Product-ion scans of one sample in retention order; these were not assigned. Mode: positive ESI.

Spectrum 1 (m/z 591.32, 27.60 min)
mz	463.1106	474.4552	492.3239	523.1815	547.1451	548.3300	555.1905	572.4268	573.2294	574.2421
I(rel)	29	23	36	39	36	26	33	76	100	76

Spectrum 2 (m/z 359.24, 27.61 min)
mz	301.0287	313.1379	314.1908	315.0637	316.1274	331.1685	340.2102	341.1510	342.2044	359.2358
I(rel)	12	16	20	28	16	20	21	100	59	96

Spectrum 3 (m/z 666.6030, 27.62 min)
mz	463.2674	539.3842	602.3660	622.2911	623.4498	625.3486	630.6197	631.3941	648.1752	649.2309
I(rel)	28	28	28	24	29	27	35	31	100	100

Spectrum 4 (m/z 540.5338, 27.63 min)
mz	256.1987	311.3005	312.2730	494.3471	495.2053	497.1261	504.0975	512.3272	522.1739	523.2024
I(rel)	60	100	6	6	6	10	7	6	19	22

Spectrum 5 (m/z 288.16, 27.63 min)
mz	128.0344	228.1150	229.0808	230.2298	242.1105	244.1268	246.1132	260.1888	270.1205	271.1013
I(rel)	16	20	14	14	25	21	19	25	100	24

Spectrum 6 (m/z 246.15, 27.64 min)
mz	187.1418	190.0553	202.1057	203.0995	204.1114	215.1172	218.0918	228.0866	229.1123	231.0400
I(rel)	24	53	30	22	43	33	37	100	41	36

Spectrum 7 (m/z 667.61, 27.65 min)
mz	539.4547	540.3244	603.3276	621.2197	623.5817	631.2175	632.5405	639.3952	649.2585	650.3048
I(rel)	34	28	48	27	39	40	29	32	58	100

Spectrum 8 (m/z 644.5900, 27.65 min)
mz	475.2889	516.2242	517.1976	573.3318	598.2016	600.2380	607.9511	608.7357	626.3543	627.0728
I(rel)	27	50	24	23	23	100	22	22	89	50

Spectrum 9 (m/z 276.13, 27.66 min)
mz	190.1023	216.1332	217.0769	230.1111	232.1895	234.1019	248.0625	257.1487	258.0896	259.1012
I(rel)	13	19	13	25	19	14	24	13	100	22

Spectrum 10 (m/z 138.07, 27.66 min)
mz	69.0029	72.9169	81.9789	108.1145	108.8763	109.9235	111.0700	120.0037	120.9376
I(rel)	26	7	9	3	15	100	60	31	58

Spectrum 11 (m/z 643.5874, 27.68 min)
mz	443.4163	515.3605	563.9791	575.3255	584.2518	597.2828	598.2482	599.4272	625.2463	626.3333
I(rel)	14	15	14	20	14	14	17	20	100	37

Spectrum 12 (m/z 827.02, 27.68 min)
mz	496.3490	530.7147	545.4649	575.4632	698.2802	699.0987	755.2631	782.2526	791.1481	808.4848
I(rel)	50	36	44	41	72	46	54	75	59	100

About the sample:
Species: Spheciospongia vesparium
Instrument: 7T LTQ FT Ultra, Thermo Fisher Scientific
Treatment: exhalent seawater
Setting: near-shore hard bottom reef
Method: reverse phase LC, positive ESI, FT-ICR
Material: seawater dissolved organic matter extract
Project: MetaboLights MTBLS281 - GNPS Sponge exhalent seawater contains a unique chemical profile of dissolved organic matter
